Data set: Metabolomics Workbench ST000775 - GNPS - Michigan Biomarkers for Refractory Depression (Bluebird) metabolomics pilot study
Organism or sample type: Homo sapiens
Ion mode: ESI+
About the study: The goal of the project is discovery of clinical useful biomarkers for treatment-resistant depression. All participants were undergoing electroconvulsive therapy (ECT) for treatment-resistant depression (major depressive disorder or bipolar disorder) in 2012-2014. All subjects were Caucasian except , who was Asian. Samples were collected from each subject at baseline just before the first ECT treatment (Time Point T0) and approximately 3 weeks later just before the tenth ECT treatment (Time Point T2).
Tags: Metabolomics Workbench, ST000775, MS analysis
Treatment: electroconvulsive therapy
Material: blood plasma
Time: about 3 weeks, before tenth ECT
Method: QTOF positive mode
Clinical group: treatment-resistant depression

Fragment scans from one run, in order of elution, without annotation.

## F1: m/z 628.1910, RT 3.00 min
195.037 41
207.033 103
223.065 330
241.072 52
267.000 226
281.050 174
297.086 91
341.020 279
355.072 973
371.102 999
415.256 215
429.090 166
429.107 44
445.123 214
445.149 45
593.178 85
611.423 42
611.478 50
611.532 42
628.187 667

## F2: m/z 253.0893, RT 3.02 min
59.062 339
116.968 819
134.979 62
195.036 999
253.088 101

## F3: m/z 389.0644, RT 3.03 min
116.968 335
134.978 49
195.035 999
371.055 200
389.063 80

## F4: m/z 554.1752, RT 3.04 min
207.030 88
223.064 289
225.042 45
267.001 253
281.050 258
297.078 72
355.072 699
371.100 999
519.138 91
537.158 122
537.452 66
554.175 259

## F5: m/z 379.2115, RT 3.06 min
98.977 65
149.024 483
172.942 114
196.948 228
202.059 61
214.954 999
214.970 127
217.015 159
230.910 131
256.956 139
256.975 277
257.005 156
258.944 174
258.965 366
279.093 145
280.085 109
280.098 109
318.998 232

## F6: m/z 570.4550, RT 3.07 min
371.231 48
377.338 999
401.345 51
517.349 127
517.461 84
535.479 74
553.371 60
570.451 276

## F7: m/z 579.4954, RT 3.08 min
59.063 144
71.089 79
171.099 245
193.030 260
195.032 262
207.176 202
385.383 368
519.290 214
561.456 388
561.487 999

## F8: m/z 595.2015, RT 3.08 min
59.064 432
171.103 42
279.255 54
280.240 91
391.338 86
401.204 43
405.356 44
405.365 109
416.358 66
417.371 66
460.401 70
470.876 47
506.437 73
524.447 248
542.462 151
542.487 50
559.456 154
560.478 999
577.462 102
577.496 78
578.471 255
578.490 364
595.208 532

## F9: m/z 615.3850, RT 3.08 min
69.068 22
111.115 21
121.104 20
126.135 25
193.158 21
204.181 26
212.176 32
235.248 28
245.225 103
246.230 102
263.250 54
264.242 77
281.248 370
282.241 89
282.254 232
299.254 186
300.263 158
317.266 385
318.270 334
374.371 21
562.471 43
562.494 105
580.499 501
580.544 27
598.504 383
615.382 999

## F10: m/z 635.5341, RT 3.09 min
59.063 134
195.034 28
353.222 75
355.218 449
373.229 174
383.301 137
617.430 75
635.531 999

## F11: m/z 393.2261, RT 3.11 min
59.072 82
113.058 85
149.025 196
149.037 147
150.025 49
150.032 98
151.034 98
167.032 69
235.211 143
292.201 68
292.231 46
293.190 206
376.241 78
376.265 999

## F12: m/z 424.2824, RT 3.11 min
71.091 19
89.059 35
96.990 61
133.087 62
149.023 113
150.029 19
166.064 30
237.148 436
239.152 211
265.155 63
266.151 196
266.172 38
305.925 27
323.216 111
364.193 95
364.213 29
383.263 45
389.297 30
389.337 121
389.415 46
406.292 62
407.328 116
422.262 95
424.281 999

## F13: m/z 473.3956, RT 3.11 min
88.076 611
116.968 87
173.127 36
195.037 355
237.081 63
237.094 105
244.187 64
279.092 246
473.394 999

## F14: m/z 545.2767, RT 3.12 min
165.031 55
183.041 175
229.003 418
379.112 125
435.172 999
545.280 290

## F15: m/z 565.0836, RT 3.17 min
195.035 296
329.006 123
353.044 43
371.055 999

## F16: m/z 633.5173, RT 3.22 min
59.063 146
195.028 20
195.042 12
217.020 46
237.079 25
253.093 10
289.181 22
299.131 44
353.198 48
355.218 18
427.137 33
429.176 13
439.313 23
439.328 13
513.228 7
532.233 89
534.350 65
557.151 15
573.153 23
573.246 23
615.402 8
616.172 99
616.390 8
616.430 40
633.516 999

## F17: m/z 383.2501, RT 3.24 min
323.226 999
341.237 138
383.255 366

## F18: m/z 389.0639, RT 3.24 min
116.967 298
195.035 999
329.242 130
371.055 225
389.063 78

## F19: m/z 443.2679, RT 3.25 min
309.210 417
323.225 999
327.221 67
341.239 114
383.247 245
443.266 350

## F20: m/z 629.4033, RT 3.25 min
59.060 22
195.037 59
199.017 58
207.039 45
208.041 20
217.013 21
223.063 88
224.071 37
241.067 36
250.969 22
266.989 25
267.011 42
267.999 73
281.051 67
282.052 31
341.011 58
342.017 55
342.025 39
345.218 164
355.074 221
356.068 277
356.097 22
371.102 245
372.099 376
429.375 29
430.062 24
445.129 37
446.127 105
453.377 94
569.178 33
569.390 33
576.483 25
594.193 26
612.390 61
612.425 43
629.396 999

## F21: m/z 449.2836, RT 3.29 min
59.064 117
104.992 75
117.013 67
195.041 64
243.020 138
307.252 55
315.217 96
367.282 999
372.094 62
372.126 56
389.265 220

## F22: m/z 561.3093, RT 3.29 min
217.017 999
367.285 85
561.305 169

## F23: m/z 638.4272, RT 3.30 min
59.062 240
219.175 36
232.986 28
253.082 23
292.997 18
326.027 13
443.274 12
444.256 32
504.233 16
517.246 16
517.296 11
518.260 101
577.277 17
578.275 66
582.252 38
603.402 10
638.424 999

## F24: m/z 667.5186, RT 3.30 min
195.039 24
309.211 205
323.226 404
327.225 46
341.240 63
383.243 25
383.260 48
473.367 25
607.497 346
667.521 999

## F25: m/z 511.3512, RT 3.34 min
59.062 276
184.072 147
195.023 46
195.034 78
256.978 52
304.851 57
317.135 58
317.159 39
317.176 155
347.237 81
390.973 695
408.992 66
450.979 223
451.014 69
451.266 138
511.350 999

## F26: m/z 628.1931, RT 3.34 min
195.045 67
207.032 60
223.068 244
266.997 126
281.051 177
297.083 73
341.024 78
355.069 999
371.102 879
429.082 147
445.121 286
464.209 62
593.140 149
611.160 111
628.187 471

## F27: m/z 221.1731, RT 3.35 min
59.063 999
62.982 69
82.995 159
90.917 250
100.983 616
101.008 264
179.046 234
221.173 391

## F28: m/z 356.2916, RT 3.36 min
296.294 180
356.291 999

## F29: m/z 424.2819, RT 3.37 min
96.994 54
100.113 39
149.018 136
167.038 41
215.168 35
222.129 129
237.149 393
239.148 170
266.143 64
266.165 38
310.144 90
323.223 703
323.258 34
336.316 29
341.238 218
364.223 60
378.292 69
383.242 146
383.292 62
389.258 31
389.342 31
407.271 48
407.335 338
407.780 48
424.285 999

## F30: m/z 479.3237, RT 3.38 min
59.063 377
164.071 36
195.032 32
195.042 16
314.989 50
323.229 31
461.379 49
479.326 999

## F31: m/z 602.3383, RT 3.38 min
192.137 53
217.016 999
221.176 385
221.186 127
222.183 56
250.179 460
294.167 65
362.320 54
408.302 268
408.316 421
482.226 208
542.225 177
602.331 465

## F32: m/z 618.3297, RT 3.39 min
184.070 19
195.034 40
424.290 59
618.326 999

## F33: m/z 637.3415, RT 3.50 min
59.064 18
89.060 6
165.031 13
173.038 7
184.078 7
195.031 14
221.137 8
239.087 8
297.126 21
337.030 12
353.188 94
356.238 8
488.016 8
525.172 49
525.208 55
575.431 12
577.288 26
577.422 9
581.236 77
581.277 138
628.942 55
637.337 999

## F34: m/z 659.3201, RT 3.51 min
89.058 5
133.084 6
155.114 9
177.116 7
195.039 13
341.350 7
491.004 12
539.347 9
563.063 9
581.269 9
581.444 14
599.251 37
599.386 28
637.334 8
650.963 56
659.320 999

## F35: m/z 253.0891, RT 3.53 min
59.063 328
116.968 579
134.978 49
195.036 999
253.088 133

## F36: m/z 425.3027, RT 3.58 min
57.073 72
59.062 60
134.093 28
170.963 29
172.980 137
201.050 160
214.994 64
240.164 56
257.114 329
259.008 47
260.989 35
267.180 83
295.167 63
302.959 38
303.000 63
313.179 651
313.206 39
338.052 54
364.990 56
365.122 56
365.203 97
369.233 65
369.263 42
380.966 57
407.255 59
407.360 147
408.320 167
425.307 999

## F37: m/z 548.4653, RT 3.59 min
121.097 46
123.119 104
195.034 105
251.197 104
263.201 68
279.231 779
279.247 145
317.091 50
367.330 81
428.010 58
447.238 119
488.230 217
488.267 62
490.356 125
513.416 287
530.358 162
530.440 162
531.439 999
548.468 834

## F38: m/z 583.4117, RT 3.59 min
116.968 99
195.035 999
371.054 902
389.060 417
565.084 148
565.401 50
583.409 370

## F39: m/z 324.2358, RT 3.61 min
69.073 31
83.086 15
100.116 17
112.077 247
113.060 18
116.968 15
123.115 37
146.064 143
179.179 78
186.094 42
195.030 57
219.915 10
237.082 17
262.988 16
279.104 55
282.986 11
289.175 23
307.178 36
307.210 12
307.257 49
324.235 999

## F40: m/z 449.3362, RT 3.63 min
59.062 919
135.119 49
153.128 44
195.033 102
238.948 48
279.236 109
297.248 38
326.926 64
387.098 82
431.341 119
449.340 999
